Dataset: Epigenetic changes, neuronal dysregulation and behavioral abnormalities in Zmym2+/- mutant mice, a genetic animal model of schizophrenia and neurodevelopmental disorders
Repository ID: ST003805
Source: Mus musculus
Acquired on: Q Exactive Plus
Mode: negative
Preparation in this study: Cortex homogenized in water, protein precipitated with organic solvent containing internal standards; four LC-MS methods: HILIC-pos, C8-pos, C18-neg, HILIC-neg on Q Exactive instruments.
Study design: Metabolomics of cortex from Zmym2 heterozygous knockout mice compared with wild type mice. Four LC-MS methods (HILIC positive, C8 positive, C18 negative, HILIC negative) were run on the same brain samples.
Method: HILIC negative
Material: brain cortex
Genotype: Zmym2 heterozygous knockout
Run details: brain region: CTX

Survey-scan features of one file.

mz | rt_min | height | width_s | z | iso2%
129.020 | 5.08 | 8.3e5 | 4 | 1 | -
316.085 | 5.08 | 6.6e5 | 4 | - | -
99.009 | 5.08 | 5.2e5 | 3 | - | -
514.065 | 5.08 | 3.3e5 | 5 | 1 | -
122.976 | 5.08 | 3.1e5 | 10 | - | -
244.014 | 5.08 | 2.3e5 | 4 | - | -
84.045 | 5.08 | 1.8e5 | 6 | - | -
331.046 | 5.08 | 1.5e5 | 4 | - | -
101.024 | 5.08 | 4.0e5 | 7 | - | -
100.040 | 5.08 | 3.9e5 | 6 | - | -
345.030 | 5.09 | 8.3e5 | 7 | 1 | -
124.999 | 5.09 | 5.0e5 | 6 | - | -
94.981 | 5.09 | 4.9e5 | 2 | - | -
522.031 | 5.09 | 2.0e5 | 6 | - | -
102.061 | 5.09 | 1.5e5 | 3 | - | -
73.152 | 5.09 | 1.3e5 | 4 | - | -
691.069 | 5.09 | 1.2e5 | 5 | - | -
323.048 | 5.10 | 1.3e6 | 6 | - | -
82.030 | 5.10 | 1.2e5 | 4 | - | -
95.997 | 5.10 | 1.1e5 | 10 | - | -
89.024 | 5.10 | 1.2e6 | 6 | - | -
134.000 | 5.10 | 1.2e5 | 25 | - | -
302.069 | 5.11 | 5.2e5 | 5 | 1 | -
73.153 | 5.11 | 1.1e5 | 5 | - | -
123.992 | 5.11 | 4.8e5 | 6 | - | -
97.988 | 5.11 | 2.6e5 | 6 | - | -
133.027 | 5.11 | 5.0e5 | 5 | - | -
72.009 | 5.11 | 4.1e5 | 5 | - | -
89.037 | 5.11 | 2.6e5 | 4 | - | -
70.030 | 5.12 | 1.3e5 | 5 | - | -
500.049 | 5.12 | 2.7e5 | 4 | - | -
508.015 | 5.12 | 1.8e5 | 4 | - | -
324.051 | 5.12 | 1.4e5 | 5 | - | -
331.014 | 5.13 | 7.1e5 | 4 | - | -
309.032 | 5.13 | 7.1e5 | 5 | - | -
180.981 | 5.13 | 1.2e5 | 6 | - | -
130.087 | 5.13 | 2.5e5 | 17 | - | -
677.053 | 5.13 | 1.1e5 | 5 | - | -
94.981 | 5.14 | 6.0e5 | 2 | - | -
97.988 | 5.14 | 2.5e5 | 3 | - | -
486.034 | 5.14 | 2.0e5 | 3 | - | -
73.030 | 5.15 | 3.0e5 | 5 | - | -
214.034 | 5.15 | 1.5e5 | 5 | - | -
89.024 | 5.15 | 1.1e6 | 2 | - | -
118.993 | 5.15 | 2.3e5 | 82 | - | -
229.999 | 5.15 | 1.1e5 | 3 | - | -
154.012 | 5.16 | 1.3e6 | 5 | - | -
428.027 | 5.16 | 2.1e5 | 4 | - | -
236.016 | 5.17 | 4.9e5 | 5 | 1 | -
217.008 | 5.17 | 4.1e5 | 3 | - | -
487.100 | 5.17 | 1.6e5 | 4 | - | -
75.009 | 5.17 | 1.3e5 | 14 | - | -
231.024 | 5.17 | 1.3e5 | 2 | - | -
94.981 | 5.18 | 8.0e5 | 2 | - | -
89.024 | 5.18 | 1.1e6 | 7 | - | -
99.009 | 5.19 | 5.7e5 | 5 | - | -
124.999 | 5.19 | 4.5e5 | 2 | - | -
122.976 | 5.19 | 2.5e5 | 2 | - | -
96.976 | 5.19 | 2.3e5 | 3 | - | -
73.030 | 5.19 | 2.4e5 | 4 | - | -
98.972 | 5.20 | 3.2e5 | 2 | - | -
146.102 | 5.20 | 2.9e5 | 9 | - | -
129.019 | 5.20 | 2.6e5 | 2 | 1 | -
146.966 | 5.21 | 7.4e5 | 2 | - | -
227.102 | 5.21 | 4.0e5 | 10 | - | -
142.051 | 5.21 | 1.9e5 | 4 | 1 | -
160.062 | 5.22 | 1.1e6 | 3 | 1 | -
76.970 | 5.22 | 1.1e6 | 5 | - | -
94.981 | 5.22 | 8.7e5 | 2 | - | -
123.992 | 5.22 | 4.9e5 | 5 | - | -
182.044 | 5.22 | 2.5e5 | 4 | 1 | -
122.976 | 5.22 | 2.4e5 | 1 | - | -
78.966 | 5.22 | 3.0e5 | 2 | - | -
116.072 | 5.22 | 2.4e5 | 8 | - | -
130.087 | 5.22 | 1.9e5 | 3 | - | -
98.972 | 5.23 | 9.9e5 | 2 | - | -
129.019 | 5.23 | 2.1e5 | 1 | - | -
142.020 | 5.24 | 1.7e5 | 32 | - | -
230.076 | 5.24 | 1.3e5 | 9 | 1 | -
97.988 | 5.25 | 2.0e5 | 2 | - | -
130.087 | 5.25 | 1.9e5 | 2 | - | -
142.999 | 5.26 | 1.1e6 | 31 | - | -
124.999 | 5.26 | 4.7e5 | 5 | - | -
99.009 | 5.27 | 5.4e5 | 8 | - | -
76.970 | 5.27 | 1.0e6 | 3 | - | -
94.981 | 5.27 | 8.1e5 | 1 | - | -
78.966 | 5.27 | 7.6e5 | 4 | - | -
123.992 | 5.27 | 4.8e5 | 2 | - | -
257.987 | 5.27 | 3.1e5 | 36 | - | -
122.976 | 5.27 | 3.1e5 | 3 | - | -
154.062 | 5.27 | 1.1e5 | 8 | - | -
122.976 | 5.28 | 2.9e5 | 2 | - | -
99.972 | 5.30 | 2.1e5 | 3 | - | -
78.966 | 5.30 | 9.0e5 | 3 | - | -
130.087 | 5.31 | 1.9e5 | 3 | - | -
129.020 | 5.32 | 2.0e5 | 5 | - | -
97.988 | 5.32 | 1.8e5 | 1 | - | -
124.988 | 5.32 | 1.3e5 | 4 | - | -
123.992 | 5.32 | 4.5e5 | 3 | - | -
122.976 | 5.32 | 2.8e5 | 1 | - | -
76.970 | 5.33 | 1.4e6 | 5 | - | -
78.966 | 5.33 | 1.2e6 | 3 | - | -
99.972 | 5.33 | 2.8e5 | 2 | - | -
73.030 | 5.33 | 2.5e5 | 7 | - | -
221.060 | 5.33 | 1.7e5 | 5 | - | -
204.971 | 5.33 | 1.2e5 | 29 | - | -
124.999 | 5.34 | 4.2e5 | 2 | - | -
100.969 | 5.34 | 1.9e5 | 5 | - | -
246.982 | 5.35 | 1.7e5 | 30 | 1 | -
96.976 | 5.36 | 1.3e6 | 3 | - | -
130.087 | 5.36 | 1.8e5 | 3 | - | -
78.966 | 5.36 | 1.2e6 | 4 | - | -
124.999 | 5.36 | 4.3e5 | 5 | - | -
99.972 | 5.36 | 2.9e5 | 2 | - | -
97.988 | 5.36 | 2.0e5 | 5 | 1 | -
128.035 | 5.36 | 1.7e5 | 10 | - | -
178.945 | 5.36 | 1.3e5 | 10 | - | -
110.992 | 5.36 | 1.1e5 | 17 | - | -
122.976 | 5.37 | 3.3e5 | 6 | - | -
96.976 | 5.38 | 1.3e6 | 4 | - | -
176.949 | 5.38 | 1.6e5 | 12 | - | -
123.992 | 5.38 | 4.3e5 | 1 | - | -
275.125 | 5.39 | 3.1e5 | 4 | 1 | -
123.992 | 5.41 | 4.4e5 | 2 | - | -
99.009 | 5.41 | 4.3e5 | 23 | - | -
100.969 | 5.41 | 2.0e5 | 7 | - | -
124.988 | 5.41 | 1.3e5 | 4 | - | -
102.056 | 5.41 | 1.9e5 | 8 | - | -
254.961 | 5.41 | 1.6e5 | 76 | - | -
78.966 | 5.42 | 1.1e6 | 3 | - | -
73.030 | 5.42 | 2.9e5 | 6 | - | -
97.988 | 5.42 | 2.0e5 | 10 | - | -
124.988 | 5.42 | 1.1e5 | 4 | - | -
76.970 | 5.43 | 1.3e6 | 2 | - | -
94.981 | 5.43 | 9.6e5 | 13 | - | -
123.992 | 5.43 | 4.2e5 | 2 | - | -
99.972 | 5.43 | 2.8e5 | 2 | 1 | -
253.050 | 5.43 | 1.3e5 | 4 | - | -
122.976 | 5.44 | 3.2e5 | 1 | - | -
176.043 | 5.44 | 2.1e5 | 77 | - | -
78.966 | 5.45 | 9.3e5 | 1 | - | -
99.972 | 5.45 | 2.0e5 | 1 | - | -
76.970 | 5.46 | 1.4e6 | 2 | - | -
94.981 | 5.46 | 1.1e6 | 1 | - | -
122.976 | 5.46 | 3.0e5 | 2 | - | -
78.966 | 5.47 | 8.2e5 | 1 | - | -
123.992 | 5.47 | 4.3e5 | 2 | - | -
99.972 | 5.47 | 2.1e5 | 4 | - | -
76.970 | 5.49 | 1.2e6 | 1 | - | -
78.966 | 5.50 | 7.7e5 | 5 | - | -
122.976 | 5.50 | 3.5e5 | 2 | - | -
129.020 | 5.50 | 1.6e5 | 2 | - | -
174.993 | 5.51 | 1.1e5 | 85 | - | -
94.981 | 5.51 | 9.1e5 | 3 | - | -
102.056 | 5.52 | 1.8e5 | 18 | - | -
124.999 | 5.53 | 3.6e5 | 2 | - | -
123.992 | 5.54 | 4.0e5 | 3 | - | -
99.972 | 5.54 | 1.2e5 | 4 | - | -
124.999 | 5.57 | 3.8e5 | 2 | - | -
122.976 | 5.57 | 3.5e5 | 5 | - | -
73.030 | 5.58 | 2.6e5 | 7 | 1 | -
89.024 | 5.59 | 1.1e6 | 14 | - | -
130.087 | 5.59 | 1.8e5 | 4 | - | -
76.970 | 5.60 | 1.4e6 | 3 | - | -
94.981 | 5.60 | 1.1e6 | 4 | - | -
108.996 | 5.60 | 3.3e5 | 34 | - | -
122.976 | 5.60 | 3.2e5 | 1 | - | -
97.988 | 5.60 | 1.8e5 | 7 | - | -
146.966 | 5.62 | 9.3e5 | 27 | - | -
123.992 | 5.62 | 4.1e5 | 2 | - | -
124.999 | 5.62 | 3.8e5 | 7 | - | -
129.020 | 5.62 | 1.5e5 | 4 | - | -
73.030 | 5.62 | 2.6e5 | 2 | - | -
76.970 | 5.63 | 1.3e6 | 2 | - | -
78.966 | 5.63 | 4.0e5 | 5 | - | -
123.992 | 5.63 | 4.0e5 | 2 | - | -
122.976 | 5.63 | 3.5e5 | 3 | - | -
129.019 | 5.65 | 1.5e5 | 2 | - | -
94.981 | 5.65 | 1.1e6 | 3 | - | -
73.030 | 5.65 | 2.4e5 | 1 | 1 | -
76.970 | 5.66 | 1.3e6 | 2 | - | -
124.007 | 5.66 | 1.2e5 | 5 | - | -
94.981 | 5.67 | 1.0e6 | 1 | - | -
146.966 | 5.68 | 9.9e5 | 13 | - | -
122.976 | 5.68 | 3.6e5 | 5 | - | -
129.019 | 5.68 | 1.5e5 | 3 | - | -
239.035 | 5.68 | 1.1e5 | 4 | - | -
94.981 | 5.69 | 1.0e6 | 1 | - | -
123.992 | 5.69 | 3.8e5 | 2 | - | -
258.039 | 5.69 | 1.8e5 | 4 | 1 | -
76.970 | 5.70 | 1.3e6 | 3 | - | -
78.966 | 5.70 | 3.2e5 | 4 | - | -
289.116 | 5.71 | 2.4e5 | 4 | 1 | -
171.007 | 5.71 | 1.2e5 | 5 | - | -
271.105 | 5.71 | 1.1e5 | 5 | - | -
124.999 | 5.73 | 3.6e5 | 2 | - | -
94.981 | 5.73 | 1.0e6 | 1 | - | -
76.970 | 5.74 | 1.2e6 | 2 | - | -
73.030 | 5.74 | 2.5e5 | 6 | - | -
168.963 | 5.74 | 2.0e5 | 79 | - | -
279.567 | 5.74 | 1.8e5 | 5 | 2 | -
177.040 | 5.74 | 1.6e5 | 79 | - | -
419.064 | 5.75 | 5.3e5 | 22 | - | -
122.976 | 5.75 | 3.7e5 | 2 | - | -
129.019 | 5.75 | 1.4e5 | 14 | - | -
78.966 | 5.76 | 2.5e5 | 4 | - | -
94.981 | 5.76 | 1.0e6 | 2 | - | -
98.972 | 5.76 | 5.7e5 | 4 | - | -
124.999 | 5.77 | 3.5e5 | 6 | - | -
122.976 | 5.78 | 3.4e5 | 3 | - | -
108.996 | 5.78 | 3.3e5 | 5 | - | -
123.992 | 5.79 | 3.6e5 | 3 | - | -
97.988 | 5.79 | 1.7e5 | 3 | - | -
130.087 | 5.80 | 1.8e5 | 1 | - | -
108.996 | 5.82 | 3.2e5 | 41 | - | -
78.966 | 5.82 | 2.0e5 | 4 | - | -
76.970 | 5.83 | 1.3e6 | 4 | - | -
94.981 | 5.83 | 1.1e6 | 2 | - | -
98.972 | 5.83 | 4.6e5 | 3 | - | -
73.030 | 5.83 | 2.6e5 | 7 | - | -
102.056 | 5.83 | 1.5e5 | 4 | - | -
306.077 | 5.83 | 2.6e5 | 8 | - | -
467.036 | 5.83 | 1.9e5 | 5 | 1 | -
445.054 | 5.83 | 1.4e6 | 5 | 1 | 3
122.976 | 5.83 | 3.5e5 | 3 | - | -
97.988 | 5.83 | 1.6e5 | 11 | - | -
418.068 | 5.83 | 1.5e5 | 21 | - | -
124.999 | 5.84 | 3.1e5 | 2 | - | -
130.087 | 5.85 | 2.0e5 | 5 | - | -
96.976 | 5.86 | 3.8e5 | 17 | - | -
123.992 | 5.87 | 3.8e5 | 6 | - | -
122.976 | 5.87 | 3.8e5 | 1 | - | -
98.972 | 5.87 | 3.8e5 | 1 | - | -
124.999 | 5.87 | 2.9e5 | 1 | - | -
437.075 | 5.87 | 2.3e5 | 24 | 1 | -
167.998 | 5.87 | 1.6e5 | 4 | - | -
102.056 | 5.88 | 1.4e5 | 5 | - | -
94.981 | 5.88 | 1.1e6 | 4 | - | -
98.972 | 5.88 | 3.6e5 | 1 | - | -
90.986 | 5.88 | 1.3e5 | 83 | - | -
122.976 | 5.89 | 3.5e5 | 3 | - | -
124.999 | 5.90 | 3.2e5 | 4 | - | -
239.017 | 5.90 | 2.4e5 | 5 | 1 | 10
146.966 | 5.90 | 6.9e5 | 32 | - | -
98.972 | 5.90 | 3.4e5 | 3 | - | -
120.013 | 5.90 | 2.8e5 | 5 | 1 | 6
73.030 | 5.90 | 2.7e5 | 7 | - | -
260.999 | 5.91 | 1.2e5 | 5 | - | -
94.981 | 5.91 | 9.9e5 | 1 | - | -
78.966 | 5.91 | 1.7e5 | 4 | - | -
94.981 | 5.93 | 1.1e6 | 1 | - | -
76.970 | 5.95 | 1.3e6 | 4 | - | -
94.981 | 5.95 | 1.1e6 | 3 | - | -
78.966 | 5.95 | 1.6e5 | 2 | - | -
89.024 | 5.96 | 1.0e6 | 3 | - | -
124.999 | 5.96 | 2.9e5 | 2 | - | -
122.985 | 5.96 | 1.2e5 | 1 | - | -
122.976 | 5.97 | 3.5e5 | 4 | - | -
78.959 | 5.98 | 7.3e5 | 2 | - | -
105.019 | 5.99 | 1.9e5 | 12 | - | -
76.970 | 6.00 | 1.3e6 | 2 | - | -
122.985 | 6.00 | 2.2e5 | 2 | - | -
124.999 | 6.01 | 3.3e5 | 3 | - | -
129.019 | 6.01 | 1.5e5 | 3 | - | -
96.970 | 6.01 | 1.2e5 | 4 | - | -
99.009 | 6.01 | 4.3e5 | 40 | 1 | -
122.976 | 6.01 | 4.2e5 | 2 | - | -
123.992 | 6.01 | 3.4e5 | 13 | - | -
76.970 | 6.02 | 1.2e6 | 1 | - | -
98.972 | 6.02 | 2.4e5 | 2 | - | -
97.988 | 6.02 | 1.6e5 | 3 | - | -
78.959 | 6.03 | 1.1e6 | 3 | - | -
122.976 | 6.03 | 4.1e5 | 3 | - | -
73.030 | 6.03 | 3.0e5 | 16 | - | -
115.004 | 6.03 | 2.2e5 | 7 | - | -
142.999 | 6.03 | 6.7e5 | 17 | - | -
122.985 | 6.03 | 2.5e5 | 3 | - | -
242.080 | 6.04 | 1.0e6 | 11 | 1 | -
169.047 | 6.04 | 2.5e5 | 11 | - | -
102.056 | 6.04 | 1.6e5 | 14 | - | -
78.959 | 6.05 | 1.0e6 | 1 | - | -
76.970 | 6.06 | 1.3e6 | 3 | - | -
124.999 | 6.06 | 2.8e5 | 4 | - | -
97.988 | 6.06 | 1.4e5 | 1 | - | -
132.030 | 6.06 | 1.3e5 | 1 | - | -
130.087 | 6.08 | 1.8e5 | 6 | - | -
71.014 | 6.09 | 4.3e5 | 12 | - | -
97.988 | 6.09 | 1.4e5 | 2 | - | -
78.959 | 6.09 | 8.8e5 | 7 | - | -
122.976 | 6.10 | 3.9e5 | 5 | - | -
449.292 | 6.10 | 1.2e5 | 70 | - | -
129.019 | 6.10 | 1.3e5 | 1 | - | -
97.988 | 6.12 | 1.4e5 | 3 | - | -
124.999 | 6.13 | 2.6e5 | 2 | - | -
130.087 | 6.13 | 2.0e5 | 9 | - | -
98.972 | 6.13 | 1.9e5 | 5 | - | -
122.985 | 6.14 | 1.3e5 | 7 | - | -
97.988 | 6.15 | 1.4e5 | 2 | - | -
94.981 | 6.17 | 1.2e6 | 3 | - | -
123.992 | 6.18 | 3.2e5 | 9 | - | -
96.976 | 6.18 | 2.9e5 | 19 | - | -
158.912 | 6.18 | 2.3e5 | 26 | - | -
124.999 | 6.19 | 2.5e5 | 1 | - | -
160.912 | 6.20 | 2.2e5 | 25 | - | -
97.988 | 6.20 | 1.4e5 | 2 | - | -
129.020 | 6.20 | 1.3e5 | 11 | - | -
94.981 | 6.21 | 1.3e6 | 2 | - | -
124.999 | 6.21 | 2.5e5 | 2 | - | -
253.021 | 6.21 | 1.2e5 | 78 | - | -
78.959 | 6.21 | 3.9e5 | 2 | 1 | -
433.297 | 6.22 | 5.3e5 | 84 | - | -
122.976 | 6.22 | 4.4e5 | 6 | 1 | 6
105.019 | 6.22 | 2.0e5 | 22 | - | -
97.988 | 6.22 | 1.4e5 | 1 | - | -
174.962 | 6.22 | 1.3e5 | 67 | - | -
407.282 | 6.22 | 4.4e5 | 85 | 1 | -
232.925 | 6.23 | 1.1e6 | 69 | - | -
292.892 | 6.23 | 2.6e5 | 54 | - | -
233.925 | 6.23 | 1.7e5 | 64 | - | -
234.922 | 6.23 | 1.2e5 | 71 | - | -
124.999 | 6.24 | 2.6e5 | 2 | - | -
94.981 | 6.25 | 1.1e6 | 3 | - | -
155.947 | 6.25 | 6.3e5 | 76 | - | -
124.999 | 6.26 | 2.8e5 | 1 | - | -
174.955 | 6.27 | 5.5e5 | 78 | - | -
97.988 | 6.27 | 1.6e5 | 6 | - | -
122.976 | 6.28 | 4.0e5 | 3 | - | -
78.966 | 6.29 | 1.3e5 | 6 | - | -
73.030 | 6.31 | 2.7e5 | 3 | - | -
122.976 | 6.31 | 3.8e5 | 1 | - | -
229.083 | 6.31 | 1.1e5 | 7 | - | -
122.976 | 6.33 | 4.2e5 | 3 | - | -
434.300 | 6.33 | 1.1e5 | 82 | - | -
123.992 | 6.33 | 3.0e5 | 7 | - | -
73.030 | 6.33 | 2.7e5 | 2 | - | -
94.981 | 6.34 | 1.3e6 | 12 | - | -
97.988 | 6.34 | 1.4e5 | 11 | - | -
193.054 | 6.35 | 1.4e5 | 80 | - | -
186.974 | 6.35 | 3.9e5 | 80 | - | -
119.017 | 6.35 | 1.4e5 | 24 | - | -
156.944 | 6.37 | 4.2e5 | 75 | - | -
241.060 | 6.37 | 2.4e5 | 7 | 1 | -
173.958 | 6.37 | 7.9e5 | 75 | - | -
142.999 | 6.37 | 4.4e5 | 12 | - | -
78.959 | 6.37 | 2.3e5 | 3 | - | -
76.970 | 6.39 | 1.3e6 | 3 | - | -
128.035 | 6.40 | 1.5e5 | 3 | - | -
76.970 | 6.40 | 1.4e6 | 2 | - | -
140.012 | 6.41 | 6.2e5 | 1 | - | -
98.972 | 6.41 | 1.5e5 | 6 | - | -
130.051 | 6.41 | 1.4e6 | 1 | - | -
243.160 | 6.41 | 1.5e5 | 10 | - | -
78.959 | 6.42 | 1.2e6 | 2 | - | -
122.976 | 6.42 | 3.7e5 | 2 | 1 | -
73.030 | 6.42 | 2.9e5 | 6 | - | -
139.015 | 6.42 | 1.3e6 | 1 | - | -
128.035 | 6.43 | 4.3e5 | 2 | - | -
203.068 | 6.43 | 1.9e5 | 5 | 1 | -
202.072 | 6.44 | 2.9e5 | 4 | 1 | -
205.072 | 6.45 | 2.0e5 | 7 | - | -
71.014 | 6.45 | 9.1e5 | 10 | - | -
143.072 | 6.45 | 1.2e5 | 8 | - | -
130.087 | 6.46 | 2.1e5 | 3 | - | -
117.019 | 6.46 | 1.6e5 | 10 | - | -
146.046 | 6.46 | 1.3e5 | 5 | - | -
259.018 | 6.46 | 1.1e5 | 3 | - | -
112.040 | 6.46 | 1.2e6 | 2 | - | -
189.060 | 6.47 | 3.6e5 | 4 | - | -
128.035 | 6.47 | 9.0e5 | 3 | 1 | -
170.046 | 6.47 | 5.4e5 | 4 | 1 | -
96.993 | 6.47 | 3.6e5 | 2 | - | -
231.063 | 6.47 | 2.2e5 | 4 | - | -
144.067 | 6.48 | 6.3e5 | 4 | 1 | -
222.015 | 6.48 | 3.4e5 | 6 | - | -
73.030 | 6.48 | 3.2e5 | 4 | - | -
102.056 | 6.48 | 2.9e5 | 7 | - | -
303.013 | 6.48 | 2.0e5 | 4 | - | -
295.967 | 6.48 | 1.5e5 | 6 | - | -
261.073 | 6.48 | 1.2e5 | 4 | - | -
123.992 | 6.49 | 3.1e5 | 6 | - | -
163.986 | 6.49 | 1.9e5 | 8 | - | -
318.987 | 6.50 | 2.3e5 | 4 | - | -
217.989 | 6.50 | 1.1e6 | 6 | - | -
130.087 | 6.50 | 2.0e5 | 22 | - | -
237.989 | 6.50 | 1.5e5 | 6 | - | -
96.993 | 6.51 | 9.2e5 | 2 | - | -
187.098 | 6.51 | 3.7e5 | 7 | - | -
70.030 | 6.52 | 5.9e5 | 2 | - | -
337.042 | 6.52 | 1.4e5 | 5 | - | -
94.981 | 6.52 | 1.0e6 | 10 | - | -
174.057 | 6.52 | 1.7e5 | 3 | - | -
353.016 | 6.53 | 1.2e5 | 4 | - | -
173.082 | 6.53 | 1.1e5 | 5 | - | -
191.056 | 6.55 | 1.2e5 | 3 | - | -
462.957 | 6.57 | 1.7e5 | 6 | - | -
174.262 | 6.57 | 1.3e6 | 7 | 1 | -
131.048 | 6.57 | 3.9e5 | 6 | - | -
446.983 | 6.57 | 1.9e5 | 3 | - | -
372.075 | 6.57 | 1.8e5 | 5 | - | -
162.049 | 6.57 | 1.2e5 | 4 | - | -
